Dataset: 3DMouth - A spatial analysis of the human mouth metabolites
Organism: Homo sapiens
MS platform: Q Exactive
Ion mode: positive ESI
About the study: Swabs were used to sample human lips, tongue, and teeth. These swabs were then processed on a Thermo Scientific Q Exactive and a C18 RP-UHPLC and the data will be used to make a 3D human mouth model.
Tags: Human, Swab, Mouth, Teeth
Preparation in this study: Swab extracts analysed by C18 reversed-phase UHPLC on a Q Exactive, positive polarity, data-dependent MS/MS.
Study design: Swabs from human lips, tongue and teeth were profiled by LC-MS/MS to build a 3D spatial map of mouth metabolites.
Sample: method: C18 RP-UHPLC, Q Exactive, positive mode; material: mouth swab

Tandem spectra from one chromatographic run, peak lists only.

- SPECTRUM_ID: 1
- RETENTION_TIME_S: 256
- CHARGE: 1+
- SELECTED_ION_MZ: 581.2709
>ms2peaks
155.070 (100)
259.107 (69)
173.081 (26)
111.044 (25)
581.269 (21)
217.107 (19)
193.097 (19)
303.134 (18)
231.112 (18)
149.071 (17)
260.111 (13)
365.170 (10)
156.074 (9)
433.206 (9)
213.102 (8)
241.097 (8)
83.050 (8)
475.207 (8)
129.055 (7)
261.133 (6)
175.050 (6)
563.259 (5)
103.076 (5)
89.060 (5)
565.285 (5)
519.233 (5)
285.123 (5)
127.075 (4)

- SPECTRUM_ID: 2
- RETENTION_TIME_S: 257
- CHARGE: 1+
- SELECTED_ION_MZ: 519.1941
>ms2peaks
519.195 (100)
155.070 (14)
114.092 (6)
158.118 (5)
103.076 (5)
173.081 (4)
217.107 (4)
111.044 (4)
88.076 (4)
89.060 (3)
149.071 (3)
475.206 (3)
123.092 (2)
133.086 (2)
208.102 (2)
433.214 (2)
219.080 (2)
147.102 (2)
193.097 (2)
83.050 (1)
129.055 (1)
251.080 (1)
476.205 (1)
261.134 (1)
289.217 (1)
206.090 (1)
156.076 (1)
127.077 (1)

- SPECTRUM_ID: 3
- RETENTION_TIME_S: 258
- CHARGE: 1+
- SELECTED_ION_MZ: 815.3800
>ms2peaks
155.070 (100)
217.107 (53)
173.081 (52)
259.108 (35)
193.097 (27)
433.207 (24)
365.170 (23)
149.071 (21)
111.044 (21)
213.102 (14)
389.180 (11)
261.133 (9)
156.074 (8)
175.050 (7)
581.271 (7)
129.055 (6)
83.050 (6)
260.111 (6)
434.210 (6)
218.110 (6)
175.087 (6)
215.118 (5)
366.173 (5)
303.134 (5)
231.113 (5)
649.307 (5)
199.096 (5)
174.084 (4)

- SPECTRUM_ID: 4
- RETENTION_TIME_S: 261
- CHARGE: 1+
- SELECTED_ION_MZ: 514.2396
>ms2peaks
219.076 (100)
217.107 (82)
155.070 (79)
173.081 (51)
297.134 (50)
149.071 (49)
281.113 (36)
111.044 (29)
107.071 (25)
497.212 (24)
89.060 (21)
100.076 (20)
123.092 (19)
261.133 (19)
103.076 (14)
193.097 (13)
220.079 (12)
158.117 (12)
414.213 (12)
218.110 (11)
83.086 (10)
298.137 (10)
325.139 (10)
498.217 (9)
248.139 (9)
114.091 (9)
129.055 (9)
370.223 (8)

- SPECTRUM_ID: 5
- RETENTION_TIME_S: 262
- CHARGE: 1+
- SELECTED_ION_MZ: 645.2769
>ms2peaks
219.076 (100)
155.070 (98)
217.107 (88)
149.071 (84)
193.097 (56)
365.171 (53)
173.081 (46)
259.108 (41)
111.044 (34)
323.114 (25)
107.071 (24)
281.113 (22)
213.102 (18)
89.060 (15)
175.050 (14)
261.133 (13)
645.275 (12)
366.174 (12)
175.087 (12)
255.134 (11)
218.110 (10)
220.080 (10)
367.138 (10)
129.055 (10)
156.074 (9)
260.111 (9)
391.150 (8)
435.174 (8)

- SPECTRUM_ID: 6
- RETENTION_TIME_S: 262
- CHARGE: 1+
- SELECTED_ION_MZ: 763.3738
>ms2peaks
763.371 (100)
149.071 (84)
217.107 (66)
155.070 (65)
365.171 (45)
173.081 (44)
193.097 (40)
219.076 (31)
259.108 (29)
111.044 (23)
158.117 (23)
255.134 (21)
167.082 (21)
114.092 (17)
107.071 (13)
261.133 (12)
123.092 (12)
89.060 (11)
366.172 (10)
323.114 (10)
213.105 (10)
281.112 (9)
619.296 (9)
175.087 (8)
341.124 (8)
471.233 (8)
150.075 (8)
83.087 (7)

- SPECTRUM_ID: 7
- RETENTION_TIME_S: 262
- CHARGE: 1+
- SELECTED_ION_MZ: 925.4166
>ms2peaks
925.415 (100)
155.072 (6)
86.098 (4)
129.104 (4)
777.360 (3)
84.082 (2)
149.072 (2)
103.076 (2)
114.093 (2)
158.119 (2)
193.100 (2)
543.253 (1)
120.081 (1)
84.046 (1)
144.059 (1)
111.045 (1)

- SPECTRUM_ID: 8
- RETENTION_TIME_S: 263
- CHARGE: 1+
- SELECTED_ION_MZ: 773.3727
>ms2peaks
155.070 (100)
217.108 (51)
173.082 (36)
433.207 (30)
111.044 (21)
259.107 (21)
149.071 (21)
193.100 (19)
365.170 (15)
261.133 (13)
687.333 (10)
389.176 (9)
156.076 (8)
434.211 (8)
158.117 (8)
213.102 (7)
129.055 (7)
215.118 (5)
83.051 (5)
239.118 (5)
218.110 (5)
255.135 (4)
581.266 (4)
89.061 (4)
114.093 (4)
199.099 (4)
175.089 (4)
231.116 (4)

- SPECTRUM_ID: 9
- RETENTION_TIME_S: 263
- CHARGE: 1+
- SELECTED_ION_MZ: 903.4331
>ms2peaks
155.070 (100)
217.107 (40)
259.107 (30)
173.081 (30)
193.097 (25)
149.071 (20)
433.207 (20)
111.044 (17)
365.170 (17)
213.102 (13)
261.133 (11)
649.306 (9)
156.074 (9)
175.050 (6)
175.087 (6)
83.050 (6)
581.270 (5)
434.210 (5)
389.180 (5)
215.118 (5)
129.055 (5)
218.110 (4)
303.134 (4)
260.111 (4)
231.112 (4)
650.309 (4)
366.173 (4)
127.075 (4)

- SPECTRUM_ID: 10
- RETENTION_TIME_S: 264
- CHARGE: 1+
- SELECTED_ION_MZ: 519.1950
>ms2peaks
519.195 (100)
155.070 (17)
158.117 (9)
149.071 (8)
114.092 (7)
173.081 (6)
88.076 (6)
89.060 (6)
111.044 (6)
217.107 (5)
193.097 (5)
219.076 (4)
123.092 (4)
206.087 (4)
133.086 (3)
103.076 (3)
475.204 (3)
433.206 (2)
83.051 (2)
129.055 (2)
289.217 (2)
208.102 (1)
261.133 (1)
184.074 (1)
251.084 (1)
101.060 (1)
367.146 (1)
177.115 (1)

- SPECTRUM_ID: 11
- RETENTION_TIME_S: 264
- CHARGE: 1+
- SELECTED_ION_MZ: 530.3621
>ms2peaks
103.076 (100)
158.118 (60)
149.071 (57)
155.070 (34)
100.077 (32)
89.060 (29)
325.113 (27)
147.102 (27)
316.116 (23)
123.093 (23)
297.134 (22)
222.160 (21)
355.176 (16)
248.139 (16)
133.088 (16)
193.100 (15)
87.045 (14)
206.087 (14)
173.081 (13)
219.076 (12)
114.092 (11)
129.091 (10)
111.044 (10)
99.045 (9)
217.107 (9)
530.354 (9)
167.082 (8)
207.116 (8)

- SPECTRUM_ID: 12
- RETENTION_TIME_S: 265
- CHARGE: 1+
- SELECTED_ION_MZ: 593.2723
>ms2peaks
155.070 (100)
123.092 (65)
99.044 (48)
101.060 (46)
217.107 (37)
149.071 (33)
173.081 (31)
433.207 (27)
111.044 (18)
261.133 (10)
271.155 (10)
297.134 (8)
167.081 (8)
317.160 (7)
445.198 (7)
315.143 (6)
83.050 (6)
323.114 (5)
129.055 (5)
389.180 (5)
156.073 (5)
124.096 (4)
127.076 (4)
114.092 (4)
161.081 (3)
108.068 (3)
434.211 (3)
150.074 (3)

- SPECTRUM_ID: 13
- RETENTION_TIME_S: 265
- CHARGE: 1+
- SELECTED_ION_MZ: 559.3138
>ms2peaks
167.081 (100)
359.135 (50)
149.071 (26)
123.092 (20)
441.213 (12)
168.085 (10)
360.138 (10)
83.086 (10)
89.060 (10)
103.076 (10)
155.070 (9)
315.145 (8)
114.092 (6)
111.044 (6)
133.086 (5)
173.081 (5)
189.048 (5)
219.076 (4)
158.118 (4)
147.102 (4)
217.107 (4)
442.217 (3)
193.061 (3)
150.075 (3)
336.102 (3)
289.038 (2)
345.115 (2)
193.100 (2)

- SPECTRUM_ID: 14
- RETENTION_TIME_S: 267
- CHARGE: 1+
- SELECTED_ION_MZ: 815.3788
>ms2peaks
155.070 (100)
173.081 (53)
217.107 (50)
259.107 (39)
193.097 (28)
365.170 (24)
111.044 (23)
433.207 (22)
149.071 (20)
213.102 (10)
389.180 (9)
156.074 (8)
231.112 (8)
261.133 (8)
260.111 (7)
303.133 (7)
129.055 (7)
175.050 (6)
434.210 (6)
83.050 (6)
581.270 (6)
366.174 (5)
218.110 (5)
175.087 (5)
215.118 (5)
649.306 (4)
174.084 (4)
241.097 (4)

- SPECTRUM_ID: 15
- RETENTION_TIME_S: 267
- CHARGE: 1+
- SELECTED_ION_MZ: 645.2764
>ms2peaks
155.070 (100)
219.076 (74)
149.071 (58)
193.097 (45)
217.107 (44)
365.170 (36)
173.081 (27)
111.044 (26)
259.107 (22)
107.071 (17)
281.113 (14)
89.060 (12)
241.097 (11)
366.174 (10)
156.074 (9)
220.080 (9)
175.086 (9)
645.276 (8)
303.133 (7)
175.050 (7)
167.081 (7)
261.133 (7)
83.050 (6)
255.134 (6)
347.160 (6)
321.144 (6)
129.055 (6)
277.154 (6)

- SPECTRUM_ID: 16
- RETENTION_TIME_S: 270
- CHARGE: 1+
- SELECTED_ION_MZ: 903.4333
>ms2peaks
155.070 (100)
217.107 (35)
259.107 (34)
173.081 (30)
193.097 (23)
111.044 (20)
433.206 (18)
149.071 (16)
365.170 (16)
261.133 (10)
213.102 (8)
156.074 (8)
649.306 (7)
231.113 (7)
83.050 (6)
303.133 (6)
175.050 (5)
260.111 (5)
389.180 (5)
175.087 (5)
434.210 (4)
241.097 (4)
581.269 (4)
218.110 (4)
127.075 (4)
199.096 (4)
129.055 (4)
215.118 (4)

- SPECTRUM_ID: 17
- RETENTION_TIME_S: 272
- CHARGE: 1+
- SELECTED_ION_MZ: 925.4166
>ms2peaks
925.415 (100)
155.070 (11)
158.120 (7)
219.076 (4)
149.073 (4)
173.083 (4)
777.366 (4)
217.110 (3)
114.093 (3)
111.046 (3)
103.077 (3)
89.061 (2)
129.103 (2)
193.099 (1)
84.082 (1)
342.119 (1)
259.110 (1)
759.355 (1)
84.046 (1)
86.098 (1)
689.309 (1)
473.207 (1)
147.104 (1)
365.174 (1)
563.875 (1)
159.122 (1)
83.051 (1)
713.714 (1)

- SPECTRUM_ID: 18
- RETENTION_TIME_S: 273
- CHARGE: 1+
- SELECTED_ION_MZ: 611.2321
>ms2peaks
611.232 (100)
155.072 (11)
567.243 (9)
425.179 (9)
158.118 (7)
114.092 (7)
173.081 (4)
123.093 (4)
149.073 (4)
103.076 (4)
451.158 (4)
111.046 (4)
217.108 (4)
568.246 (4)
277.116 (3)
543.242 (3)
193.100 (3)
89.060 (3)
123.082 (3)
426.183 (2)
259.106 (2)
219.080 (2)
469.177 (2)
133.088 (2)
101.061 (1)
395.239 (1)
509.207 (1)
321.111 (1)

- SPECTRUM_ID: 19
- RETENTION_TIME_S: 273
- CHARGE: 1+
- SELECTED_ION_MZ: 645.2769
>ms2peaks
155.070 (100)
219.076 (73)
149.071 (54)
193.097 (44)
217.107 (44)
365.170 (38)
173.081 (31)
111.044 (26)
259.107 (23)
107.071 (17)
281.113 (15)
89.060 (11)
241.097 (11)
366.174 (9)
220.080 (9)
156.074 (8)
175.086 (8)
645.276 (8)
321.145 (8)
277.154 (7)
303.134 (7)
255.134 (7)
347.160 (6)
175.050 (6)
167.081 (6)
261.133 (5)
129.055 (5)
231.112 (5)

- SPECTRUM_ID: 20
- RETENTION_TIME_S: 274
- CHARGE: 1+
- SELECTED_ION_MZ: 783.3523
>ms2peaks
155.070 (100)
173.081 (63)
111.044 (54)
217.107 (45)
617.281 (35)
401.181 (25)
259.108 (21)
129.055 (21)
149.071 (20)
185.081 (15)
193.097 (14)
229.107 (14)
783.354 (12)
618.284 (12)
83.050 (11)
433.207 (10)
365.171 (10)
213.102 (10)
156.074 (8)
273.096 (8)
101.060 (8)
389.180 (7)
158.117 (6)
147.065 (6)
402.184 (5)
218.110 (5)
174.084 (5)
175.050 (5)

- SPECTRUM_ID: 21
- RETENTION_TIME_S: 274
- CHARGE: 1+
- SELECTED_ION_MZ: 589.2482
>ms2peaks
219.076 (100)
233.092 (75)
89.060 (43)
149.071 (43)
107.071 (41)
237.087 (35)
339.155 (33)
193.061 (32)
281.113 (25)
175.050 (24)
193.100 (23)
225.043 (23)
155.070 (22)
103.076 (22)
220.079 (15)
234.095 (14)
133.086 (12)
114.092 (12)
299.123 (11)
189.103 (11)
158.118 (11)
255.134 (10)
173.081 (9)
123.092 (9)
217.107 (9)
309.150 (8)
277.118 (8)
340.158 (8)

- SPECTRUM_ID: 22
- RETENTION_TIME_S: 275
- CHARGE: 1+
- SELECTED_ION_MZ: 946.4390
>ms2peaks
155.070 (100)
217.107 (43)
173.081 (30)
149.071 (29)
219.076 (25)
111.044 (23)
128.071 (22)
192.077 (18)
193.100 (17)
259.108 (17)
433.207 (17)
408.176 (16)
255.134 (15)
365.170 (15)
261.133 (10)
156.074 (9)
236.103 (7)
198.076 (7)
649.306 (7)
107.071 (6)
100.076 (6)
129.055 (5)
83.050 (5)
175.087 (5)
409.191 (5)
89.060 (4)
389.180 (4)
241.097 (4)

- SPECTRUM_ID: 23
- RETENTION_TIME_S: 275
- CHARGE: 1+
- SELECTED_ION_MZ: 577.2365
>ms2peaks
149.071 (100)
123.092 (48)
219.076 (36)
193.097 (30)
155.070 (28)
158.118 (21)
255.134 (18)
114.092 (17)
89.060 (17)
107.071 (16)
297.135 (15)
103.076 (13)
173.081 (11)
323.114 (11)
111.044 (10)
281.113 (10)
217.107 (10)
150.075 (9)
133.088 (7)
220.080 (4)
403.197 (4)
83.050 (4)
124.095 (4)
367.147 (4)
147.102 (4)
194.101 (4)
341.161 (4)
167.084 (4)

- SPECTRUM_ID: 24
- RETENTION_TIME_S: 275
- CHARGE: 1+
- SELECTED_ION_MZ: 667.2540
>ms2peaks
667.258 (100)
155.070 (38)
217.107 (18)
173.081 (15)
219.076 (15)
103.076 (11)
225.043 (10)
389.180 (7)
111.044 (6)
433.207 (6)
200.237 (5)
261.133 (5)
147.102 (4)
195.050 (3)
89.060 (3)
493.215 (3)
129.055 (2)
83.050 (2)
237.087 (2)
519.190 (2)
114.092 (2)
477.231 (2)
281.113 (2)
227.022 (2)
199.096 (2)
251.058 (2)
127.075 (2)
325.139 (1)

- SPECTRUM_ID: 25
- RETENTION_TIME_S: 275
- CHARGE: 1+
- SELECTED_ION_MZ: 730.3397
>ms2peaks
155.070 (100)
219.076 (62)
217.107 (55)
173.081 (36)
433.207 (34)
111.044 (21)
281.113 (15)
713.312 (13)
261.133 (13)
107.071 (10)
156.074 (9)
434.210 (9)
220.079 (8)
389.180 (7)
435.173 (7)
376.133 (6)
218.110 (6)
714.316 (6)
263.103 (5)
325.139 (5)
89.060 (5)
83.050 (5)
199.096 (5)
129.055 (4)
391.149 (4)
607.250 (4)
127.075 (4)
201.066 (3)

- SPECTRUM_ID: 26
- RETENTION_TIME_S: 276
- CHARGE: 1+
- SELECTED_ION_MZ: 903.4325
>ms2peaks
155.070 (100)
217.107 (36)
173.081 (29)
259.108 (29)
193.097 (22)
433.206 (19)
111.044 (18)
365.171 (18)
149.071 (17)
261.138 (10)
649.307 (9)
156.074 (8)
175.087 (8)
213.102 (7)
83.050 (6)
175.050 (6)
129.055 (6)
389.181 (5)
581.268 (5)
303.134 (5)
434.209 (5)
219.077 (5)
231.113 (5)
114.093 (5)
215.121 (4)
218.114 (4)
260.115 (4)
127.077 (4)

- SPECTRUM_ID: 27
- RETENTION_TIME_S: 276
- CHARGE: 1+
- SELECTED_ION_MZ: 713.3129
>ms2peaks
155.070 (100)
219.076 (59)
217.107 (50)
173.081 (35)
433.207 (27)
111.044 (22)
281.113 (11)
261.133 (11)
156.074 (9)
107.071 (9)
220.080 (7)
389.180 (7)
434.210 (7)
83.050 (6)
218.110 (6)
435.173 (6)
263.102 (5)
89.060 (5)
713.312 (5)
325.139 (5)
199.096 (4)
127.075 (4)
129.055 (4)
201.066 (4)
174.084 (3)
175.050 (3)
391.149 (3)
101.060 (3)

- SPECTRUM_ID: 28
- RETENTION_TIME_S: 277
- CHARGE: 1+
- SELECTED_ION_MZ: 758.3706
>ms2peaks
155.070 (100)
217.107 (65)
219.076 (64)
433.207 (50)
173.081 (39)
713.312 (22)
111.044 (19)
281.113 (18)
261.133 (17)
434.210 (12)
107.071 (10)
714.315 (10)
156.074 (10)
435.174 (10)
218.110 (9)
389.181 (8)
220.079 (7)
89.060 (7)
607.249 (7)
391.149 (6)
129.055 (6)
323.170 (5)
325.139 (5)
477.234 (5)
83.050 (5)
199.096 (5)
263.102 (4)
103.076 (4)

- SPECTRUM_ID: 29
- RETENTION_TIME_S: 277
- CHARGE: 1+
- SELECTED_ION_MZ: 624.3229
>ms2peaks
113.060 (100)
155.070 (77)
433.207 (33)
217.107 (28)
225.043 (27)
173.081 (22)
103.076 (21)
261.133 (14)
329.159 (12)
111.044 (12)
175.097 (11)
434.210 (10)
114.063 (7)
147.102 (7)
156.074 (7)
226.043 (6)
89.060 (6)
389.180 (5)
227.022 (4)
129.055 (4)
83.050 (4)
218.110 (3)
114.091 (3)
133.086 (3)
251.059 (3)
158.118 (3)
127.075 (3)
545.261 (3)

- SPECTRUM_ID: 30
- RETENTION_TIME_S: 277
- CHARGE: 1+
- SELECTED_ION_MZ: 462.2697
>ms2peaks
155.070 (100)
417.212 (92)
173.081 (64)
217.107 (45)
111.044 (39)
114.092 (36)
462.266 (30)
149.071 (27)
123.092 (26)
103.076 (25)
193.097 (22)
345.154 (20)
89.060 (17)
129.056 (17)
219.078 (13)
228.272 (13)
83.051 (12)
158.120 (11)
175.089 (10)
433.215 (10)
156.076 (9)
101.061 (8)
133.088 (7)
174.086 (6)
127.077 (4)
167.084 (4)
147.103 (4)
227.130 (4)

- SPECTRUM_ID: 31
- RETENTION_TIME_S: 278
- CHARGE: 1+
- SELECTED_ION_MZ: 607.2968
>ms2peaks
113.060 (100)
155.070 (96)
217.107 (25)
173.081 (24)
433.207 (23)
111.044 (16)
219.076 (10)
261.133 (9)
156.074 (9)
149.071 (8)
329.159 (8)
114.092 (7)
233.092 (7)
114.063 (7)
89.060 (6)
83.050 (6)
434.210 (6)
389.181 (5)
129.055 (5)
175.097 (5)
103.076 (4)
127.075 (4)
107.071 (4)
158.117 (3)
281.112 (3)
218.111 (3)
193.097 (3)
339.155 (3)

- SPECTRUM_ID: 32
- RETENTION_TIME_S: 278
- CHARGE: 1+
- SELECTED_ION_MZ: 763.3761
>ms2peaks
149.071 (100)
155.070 (52)
217.107 (46)
219.076 (34)
167.081 (33)
173.081 (29)
123.092 (28)
255.134 (28)
193.097 (23)
365.171 (22)
158.118 (22)
114.092 (18)
259.108 (17)
89.060 (16)
111.046 (15)
107.071 (15)
323.114 (13)
281.113 (11)
341.125 (10)
403.197 (9)
261.133 (9)
233.128 (9)
539.214 (9)
408.136 (9)
429.176 (7)
150.075 (7)
513.234 (7)
103.076 (7)

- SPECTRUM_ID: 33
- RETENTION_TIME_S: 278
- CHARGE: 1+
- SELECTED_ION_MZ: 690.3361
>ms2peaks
155.070 (100)
219.076 (85)
149.071 (65)
217.107 (64)
193.097 (52)
365.171 (49)
645.277 (45)
173.081 (36)
259.107 (36)
111.044 (30)
107.071 (24)
281.113 (21)
646.279 (18)
89.060 (15)
255.133 (13)
323.114 (12)
220.083 (11)
261.133 (10)
366.174 (9)
175.050 (8)
241.097 (8)
156.076 (8)
175.089 (8)
213.103 (8)
303.134 (8)
218.110 (8)
114.092 (7)
231.113 (7)

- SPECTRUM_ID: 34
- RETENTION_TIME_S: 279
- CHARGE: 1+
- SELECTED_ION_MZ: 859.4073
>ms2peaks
155.070 (100)
217.107 (51)
173.081 (46)
175.087 (27)
433.207 (27)
111.044 (22)
193.097 (19)
261.133 (13)
158.117 (11)
434.210 (10)
219.077 (9)
156.074 (9)
649.308 (8)
218.110 (8)
114.092 (7)
409.197 (7)
389.180 (7)
103.076 (7)
129.055 (6)
237.124 (6)
149.071 (6)
259.107 (6)
83.050 (5)
650.310 (5)
227.022 (5)
174.084 (5)
303.133 (5)
199.097 (5)

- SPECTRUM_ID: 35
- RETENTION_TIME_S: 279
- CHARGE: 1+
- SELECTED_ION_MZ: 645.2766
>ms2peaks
155.070 (100)
219.076 (91)
217.107 (75)
149.071 (65)
365.170 (60)
193.097 (51)
173.081 (36)
259.107 (36)
111.044 (28)
281.113 (26)
107.071 (23)
366.174 (13)
255.134 (12)
645.275 (12)
323.114 (12)
220.080 (11)
175.086 (11)
89.060 (11)
261.134 (10)
156.074 (9)
218.110 (9)
213.102 (9)
175.050 (9)
435.175 (9)
241.097 (8)
321.144 (7)
303.134 (7)
231.113 (7)

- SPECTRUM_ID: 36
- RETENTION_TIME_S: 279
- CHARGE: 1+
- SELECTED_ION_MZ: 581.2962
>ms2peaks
581.294 (100)
337.127 (57)
155.070 (40)
225.043 (38)
103.076 (37)
481.206 (35)
293.137 (33)
381.117 (24)
226.043 (16)
437.216 (13)
173.081 (13)
89.060 (13)
482.209 (13)
217.107 (12)
111.044 (12)
147.102 (11)
338.130 (11)
227.044 (10)
114.092 (10)
158.120 (8)
227.024 (7)
149.073 (6)
294.140 (6)
133.086 (6)
382.120 (6)
87.045 (6)
363.105 (6)
145.074 (6)

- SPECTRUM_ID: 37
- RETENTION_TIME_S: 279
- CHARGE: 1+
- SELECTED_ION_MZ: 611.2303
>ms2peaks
611.232 (100)
155.070 (29)
217.107 (14)
173.081 (14)
103.076 (13)
187.096 (13)
89.060 (13)
567.242 (12)
111.044 (12)
425.180 (9)
133.086 (7)
161.081 (5)
568.246 (5)
158.118 (5)
451.158 (5)
129.055 (5)
277.116 (4)
114.092 (4)
87.045 (4)
143.070 (4)
115.076 (4)
147.103 (4)
156.074 (4)
249.134 (4)
123.092 (4)
433.205 (3)
83.050 (3)
426.182 (3)

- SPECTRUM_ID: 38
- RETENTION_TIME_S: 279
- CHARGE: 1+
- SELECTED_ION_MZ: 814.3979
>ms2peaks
155.070 (100)
259.107 (33)
173.081 (32)
217.107 (30)
111.044 (20)
797.369 (20)
158.118 (14)
193.097 (13)
156.074 (11)
798.372 (10)
103.076 (10)
303.133 (9)
433.207 (9)
231.113 (9)
227.022 (8)
114.092 (8)
83.050 (8)
149.071 (6)
259.050 (6)
365.171 (6)
389.180 (6)
174.087 (6)
129.055 (6)
241.097 (5)
260.110 (5)
241.038 (5)
218.110 (5)
475.206 (5)

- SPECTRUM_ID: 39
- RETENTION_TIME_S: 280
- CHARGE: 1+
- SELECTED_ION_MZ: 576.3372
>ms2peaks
167.081 (100)
359.135 (43)
149.071 (32)
123.092 (22)
441.213 (16)
155.070 (15)
360.138 (12)
158.117 (9)
168.085 (9)
114.092 (8)
83.086 (7)
219.076 (7)
111.044 (7)
193.097 (7)
103.076 (6)
173.081 (6)
315.145 (6)
217.107 (5)
442.216 (5)
89.060 (5)
523.291 (3)
255.134 (3)
323.113 (3)
297.134 (3)
150.074 (3)
107.071 (3)
249.159 (2)
208.102 (2)

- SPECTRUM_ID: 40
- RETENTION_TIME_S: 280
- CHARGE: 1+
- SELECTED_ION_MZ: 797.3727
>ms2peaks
155.070 (100)
259.107 (35)
173.081 (29)
217.107 (25)
111.044 (19)
193.097 (15)
156.074 (12)
231.113 (10)
797.370 (10)
303.134 (9)
149.071 (9)
433.207 (7)
361.117 (7)
83.050 (7)
213.102 (7)
260.111 (6)
175.050 (6)
241.097 (6)
218.110 (6)
129.055 (6)
251.080 (5)
174.084 (5)
365.170 (5)
175.087 (5)
475.207 (5)
389.180 (5)
285.123 (5)
434.209 (4)

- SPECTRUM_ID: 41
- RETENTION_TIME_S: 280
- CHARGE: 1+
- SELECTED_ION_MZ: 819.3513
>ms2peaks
819.352 (100)
155.070 (33)
173.081 (13)
217.107 (11)
111.044 (6)
219.076 (5)
114.092 (4)
158.120 (4)
389.180 (3)
433.207 (3)
261.137 (2)
83.051 (2)
129.056 (2)
140.070 (2)
703.328 (2)
101.061 (2)
149.072 (2)
89.061 (2)
259.080 (1)
156.075 (1)
193.099 (1)
107.071 (1)
127.077 (1)
103.076 (1)
123.093 (1)

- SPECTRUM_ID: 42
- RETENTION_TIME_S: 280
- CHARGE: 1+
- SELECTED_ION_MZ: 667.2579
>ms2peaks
667.258 (100)
225.043 (20)
155.070 (16)
103.076 (12)
217.107 (7)
173.081 (7)
111.044 (4)
147.101 (3)
227.022 (3)
89.060 (3)
433.206 (3)
251.058 (3)
519.205 (3)
493.215 (3)
226.043 (2)
389.182 (2)
175.089 (2)
133.086 (2)
219.076 (2)
83.050 (2)
261.133 (2)
114.092 (1)
156.074 (1)
295.085 (1)
193.097 (1)
623.271 (1)
200.237 (1)
129.056 (1)

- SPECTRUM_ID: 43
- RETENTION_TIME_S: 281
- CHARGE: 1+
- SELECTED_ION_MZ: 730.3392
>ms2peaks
155.070 (100)
217.107 (59)
219.076 (59)
433.207 (38)
173.081 (36)
111.044 (22)
713.312 (15)
281.113 (14)
261.133 (13)
434.210 (11)
156.074 (10)
389.180 (7)
103.076 (7)
218.110 (7)
220.080 (7)
107.071 (7)
435.173 (7)
714.317 (7)
129.055 (6)
83.050 (6)
89.060 (6)
233.128 (5)
325.139 (5)
199.096 (5)
149.071 (5)
193.097 (4)
215.118 (4)
263.103 (4)

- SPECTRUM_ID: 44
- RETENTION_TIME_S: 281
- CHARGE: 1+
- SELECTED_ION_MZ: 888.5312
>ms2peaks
140.143 (100)
155.070 (22)
806.452 (22)
888.532 (13)
807.456 (11)
141.147 (9)
173.081 (7)
111.044 (5)
158.117 (5)
217.107 (5)
186.113 (4)
402.212 (3)
83.086 (3)
114.092 (3)
156.074 (2)
808.455 (2)
274.164 (2)

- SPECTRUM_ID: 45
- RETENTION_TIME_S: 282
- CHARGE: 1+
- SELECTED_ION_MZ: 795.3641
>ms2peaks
155.070 (100)
173.081 (53)
217.107 (44)
433.206 (21)
111.044 (20)
389.180 (14)
259.107 (10)
156.074 (8)
129.055 (6)
649.306 (6)
83.050 (5)
218.110 (5)
174.084 (5)
434.210 (5)
261.133 (4)
193.097 (4)
149.071 (4)
345.154 (4)
127.075 (3)
199.096 (3)
101.060 (3)
605.281 (3)
390.184 (3)
231.113 (3)
303.134 (2)
561.254 (2)

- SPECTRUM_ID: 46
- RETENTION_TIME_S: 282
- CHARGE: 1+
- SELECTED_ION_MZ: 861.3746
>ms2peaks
155.070 (100)
219.076 (43)
149.071 (40)
217.107 (37)
259.107 (34)
193.097 (31)
173.081 (31)
365.170 (25)
111.044 (23)
861.373 (20)
433.206 (16)
213.102 (14)
175.087 (10)
175.050 (10)
156.074 (9)
323.113 (8)
581.271 (8)
107.071 (7)
261.133 (7)
241.097 (7)
83.050 (6)
281.113 (6)
129.055 (6)
215.118 (6)
366.174 (6)
89.060 (6)
303.134 (6)
260.111 (5)

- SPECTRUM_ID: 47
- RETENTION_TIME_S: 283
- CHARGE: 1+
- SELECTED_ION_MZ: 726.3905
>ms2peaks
155.070 (100)
217.107 (54)
433.206 (47)
187.096 (38)
173.081 (34)
103.076 (27)
111.044 (26)
87.045 (18)
261.133 (13)
161.081 (12)
403.196 (11)
129.055 (10)
389.181 (10)
249.133 (9)
434.210 (8)
143.070 (8)
89.060 (8)
229.005 (7)
83.050 (7)
156.074 (7)
147.102 (6)
115.077 (5)
649.309 (5)
227.022 (5)
726.396 (5)
149.073 (5)
218.110 (4)
114.092 (4)

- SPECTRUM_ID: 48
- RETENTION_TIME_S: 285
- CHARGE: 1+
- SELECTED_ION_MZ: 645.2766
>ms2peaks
155.070 (100)
219.076 (99)
217.107 (87)
149.071 (76)
193.097 (57)
365.170 (49)
173.081 (46)
259.107 (43)
111.044 (33)
107.071 (24)
323.113 (24)
281.113 (21)
213.102 (15)
89.060 (14)
175.050 (13)
261.133 (12)
175.086 (12)
220.079 (12)
366.173 (11)
218.110 (11)
255.134 (11)
156.073 (10)
645.275 (9)
435.176 (9)
367.139 (8)
241.097 (8)
215.118 (7)
260.111 (7)

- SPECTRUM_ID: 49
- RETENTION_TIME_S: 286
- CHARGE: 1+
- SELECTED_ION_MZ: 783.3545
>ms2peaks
155.070 (100)
173.081 (59)
401.180 (51)
111.044 (50)
259.108 (49)
217.107 (46)
193.097 (33)
365.170 (29)
185.081 (24)
149.071 (23)
129.055 (22)
213.102 (13)
617.281 (13)
229.107 (13)
231.113 (12)
402.184 (12)
83.050 (11)
783.354 (11)
101.060 (9)
156.076 (9)
260.111 (8)
215.118 (8)
175.050 (8)
433.207 (7)
241.097 (7)
366.174 (7)
303.134 (7)
187.087 (6)

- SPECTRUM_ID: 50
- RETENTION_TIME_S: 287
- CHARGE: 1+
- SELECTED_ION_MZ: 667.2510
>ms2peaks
667.258 (100)
155.070 (72)
217.107 (34)
173.081 (32)
219.076 (30)
111.044 (15)
389.180 (12)
261.133 (11)
433.207 (10)
103.076 (10)
83.050 (6)
89.060 (6)
129.055 (5)
435.175 (5)
281.113 (4)
325.139 (3)
114.092 (3)
127.076 (3)
156.074 (3)
199.096 (3)
237.087 (3)
158.118 (3)
193.097 (3)
477.233 (3)
107.071 (2)
263.102 (2)
519.190 (2)
345.155 (2)

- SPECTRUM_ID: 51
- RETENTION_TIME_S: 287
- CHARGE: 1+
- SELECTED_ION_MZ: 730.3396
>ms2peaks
155.070 (100)
219.076 (69)
217.107 (58)
433.206 (38)
173.081 (37)
111.044 (20)
281.113 (18)
261.133 (15)
713.312 (12)
107.070 (11)
434.210 (10)
156.073 (9)
325.139 (9)
220.079 (9)
435.173 (8)
376.133 (7)
389.180 (7)
218.110 (6)
714.314 (6)
89.060 (6)
263.102 (6)
83.050 (5)
391.149 (4)
199.096 (4)
129.055 (4)
607.249 (4)
174.084 (3)
127.075 (3)
